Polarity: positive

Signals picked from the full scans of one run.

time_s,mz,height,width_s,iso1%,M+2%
139,491.711,3.7e3,2,-,-
140,348.177,1.6e4,3,15,-
140,421.555,8.9e3,2,75,-
140,354.208,8.7e3,3,44,-
140,346.221,7.2e3,2,-,-
140,337.183,7.1e3,2,-,-
140,166.086,4.9e3,7,-,-
140,227.078,1.6e4,2,-,-
140,120.080,1.2e4,4,-,-
140,223.109,8.8e3,2,-,-
140,306.038,7.8e3,2,-,-
140,395.194,7.1e3,2,-,-
140,398.760,6.4e3,2,-,-
140,631.827,5.2e3,2,83,-
140,284.071,5.0e3,1,-,-
140,308.705,3.8e3,2,-,-
140,115.055,2.3e4,2,-,-
140,289.049,1.7e4,2,-,-
140,142.065,1.6e4,2,-,-
140,130.065,1.5e4,2,14,-
140,498.982,1.4e4,2,51,-
140,499.231,1.4e4,3,-,-
140,435.238,1.1e4,2,-,-
140,438.586,9.6e3,2,70,-
140,160.076,6.5e3,3,-,-
140,445.237,5.2e3,2,43,-
140,373.000,5.0e3,2,-,-
140,508.469,4.9e3,2,50,-
140,447.134,4.8e3,1,-,-
140,235.671,4.5e3,2,-,-
140,91.054,4.1e3,2,-,-
140,368.179,4.0e3,2,-,-
141,434.253,9.3e3,3,49,-
141,389.203,9.2e3,2,-,-
141,529.323,5.2e3,2,57,-
141,508.719,5.1e3,2,-,-
141,677.627,4.4e3,2,117,-
141,622.072,3.8e3,2,104,-
141,440.256,6.8e3,3,79,-
141,317.852,6.1e3,2,-,-
141,548.776,5.1e3,2,83,-
141,476.276,4.8e3,3,-,-
141,346.687,3.8e3,2,-,-
141,692.369,3.8e3,2,-,-
141,626.349,1.3e4,2,-,-
141,258.182,1.1e4,1,-,-
141,366.185,9.0e3,2,56,-
141,805.339,6.2e3,2,-,-
141,515.355,4.4e3,2,-,-
141,215.098,4.4e3,3,-,-
142,323.171,8.9e3,2,-,-
142,422.147,7.8e3,2,-,-
142,306.147,6.7e3,2,-,-
142,472.756,6.6e3,2,63,-
142,466.231,6.2e3,2,-,-
142,487.265,7.1e3,2,56,-
142,488.574,4.5e3,2,96,-
142,367.652,4.1e3,2,-,-
142,490.774,3.9e3,2,-,-
142,410.226,1.4e4,2,37,-
142,366.684,6.0e3,1,43,-
142,490.935,5.5e3,2,92,-
142,543.318,5.3e3,2,44,-
142,378.640,5.1e3,2,46,-
142,366.934,4.6e3,2,-,-
142,314.206,4.0e3,2,-,-
143,453.235,1.4e4,2,77,-
143,441.331,6.9e3,2,-,-
143,577.271,5.2e3,2,-,-
143,405.602,4.8e3,2,-,-
143,316.190,4.7e3,3,-,-
143,297.669,4.1e3,8,-,-
143,427.684,3.9e3,3,-,-
143,633.329,3.9e3,3,42,-
143,304.186,6.5e3,2,-,-
143,475.252,5.0e3,3,-,-
143,475.504,4.7e3,2,-,-
143,633.671,4.0e3,2,-,-
143,281.113,1.6e4,2,-,-
143,475.769,1.4e4,2,52,-
143,529.227,7.4e3,2,29,-
143,379.631,5.2e3,2,-,-
143,536.806,4.8e3,2,53,-
143,682.036,3.8e3,2,142,-
143,480.777,2.4e4,2,46,-
143,358.207,1.2e4,2,46,-
143,332.179,8.4e3,3,-,-
143,534.288,7.5e3,2,87,-
143,400.971,5.3e3,2,-,-
143,460.272,5.2e3,2,-,-
143,491.766,5.1e3,2,-,-
143,239.966,4.2e3,3,-,-
144,408.714,6.9e3,2,56,-
144,464.795,5.0e3,2,-,-
144,690.277,3.7e3,1,-,-
144,873.513,2.1e4,2,39,-
144,456.234,1.4e4,2,48,-
144,304.492,1.3e4,2,43,-
144,459.242,1.2e4,2,-,-
144,448.751,9.1e3,2,-,-
